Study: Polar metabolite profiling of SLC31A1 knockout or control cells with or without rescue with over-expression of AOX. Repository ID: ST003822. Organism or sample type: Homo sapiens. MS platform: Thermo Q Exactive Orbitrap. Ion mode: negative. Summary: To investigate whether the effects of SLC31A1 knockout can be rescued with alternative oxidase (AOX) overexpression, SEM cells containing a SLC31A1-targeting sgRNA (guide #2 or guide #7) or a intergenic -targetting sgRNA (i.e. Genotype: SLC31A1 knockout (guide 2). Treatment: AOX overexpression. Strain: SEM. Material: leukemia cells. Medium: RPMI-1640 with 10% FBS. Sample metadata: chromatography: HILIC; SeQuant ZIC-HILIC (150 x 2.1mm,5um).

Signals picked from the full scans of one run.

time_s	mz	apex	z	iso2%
419	290.032	1.6e5	-	-
419	465.100	1.6e5	-	-
419	151.026	1.3e5	-	-
419	244.046	8.7e4	-	-
419	557.020	8.1e4	-	-
419	364.042	8.0e4	-	-
421	275.997	5.0e5	-	-
421	183.078	3.7e5	-	-
421	245.039	2.3e5	-	-
421	273.062	1.8e5	-	-
421	298.003	1.6e5	-	-
421	251.077	1.6e5	-	-
421	433.062	1.4e5	-	-
421	157.014	1.4e5	-	-
421	385.052	1.3e5	-	-
421	366.041	7.9e4	-	-
421	371.063	7.7e4	-	-
421	502.051	7.7e4	-	-
422	305.052	6.0e5	-	-
422	241.021	3.4e5	-	-
422	265.057	1.0e6	1	-
422	85.029	9.7e5	-	-
422	287.041	6.7e5	-	-
422	173.029	5.7e5	-	-
422	255.062	5.6e5	-	-
422	122.025	4.5e5	-	-
422	116.035	4.1e5	-	-
422	365.015	2.4e5	-	-
422	317.052	1.9e5	-	-
422	174.041	1.9e5	-	-
422	146.025	1.5e5	-	-
422	182.046	1.5e5	-	-
422	142.051	1.2e5	-	-
422	124.040	1.1e5	-	-
422	163.051	9.1e4	-	-
422	87.045	8.9e4	-	-
422	356.110	8.2e4	-	-
424	231.051	9.4e5	-	-
424	275.041	7.8e5	-	-
424	120.070	7.3e5	-	-
424	217.035	7.2e5	-	-
424	207.051	5.8e5	-	-
424	112.988	5.7e5	-	-
424	215.020	4.4e5	-	-
424	245.030	4.0e5	-	-
424	365.036	3.7e5	-	-
424	275.004	3.6e5	-	-
424	182.995	3.0e5	-	-
424	397.042	2.5e5	1	-
424	143.035	2.4e5	-	-
424	98.025	2.3e5	-	-
424	389.090	2.3e5	-	-
424	349.078	2.3e5	-	-
424	116.007	2.0e5	-	-
424	181.062	1.8e5	-	-
424	261.075	1.8e5	-	-
424	197.031	1.8e5	-	-
424	200.057	1.7e5	-	-
424	154.996	1.5e5	-	-
424	431.065	1.4e5	-	-
424	535.142	1.4e5	-	-
424	145.051	1.3e5	-	-
424	423.079	1.2e5	-	-
424	503.049	1.2e5	-	-
424	573.092	9.4e4	-	-
424	401.072	8.8e4	-	-
424	329.052	8.1e4	-	-
425	460.078	4.4e5	-	-
425	322.004	4.1e5	-	-
425	563.107	1.8e5	-	-
425	177.041	1.2e6	-	-
425	161.009	1.0e6	-	-
425	141.019	9.7e5	-	-
425	151.061	4.7e5	-	-
425	201.088	3.8e5	-	-
425	125.024	3.3e5	-	-
425	271.046	3.0e5	-	-
425	199.025	2.9e5	-	-
425	159.030	2.8e5	-	-
425	237.062	2.3e5	-	-
425	144.030	2.3e5	-	-
425	221.030	2.0e5	-	-
425	431.095	2.0e5	-	-
425	201.982	1.9e5	-	-
425	495.062	1.6e5	-	-
425	301.056	1.5e5	-	-
425	115.040	1.5e5	-	-
425	353.036	1.3e5	-	-
425	123.015	1.3e5	-	-
425	96.009	1.2e5	-	-
425	288.975	1.0e5	-	-
425	378.970	9.1e4	-	-
425	272.041	9.0e4	-	-
425	423.059	8.7e4	-	-
425	457.057	8.3e4	-	-
425	412.958	7.9e4	-	-
426	230.010	8.2e5	1	9
427	150.002	3.3e5	-	-
427	183.030	3.3e5	-	-
427	219.051	3.0e5	-	-
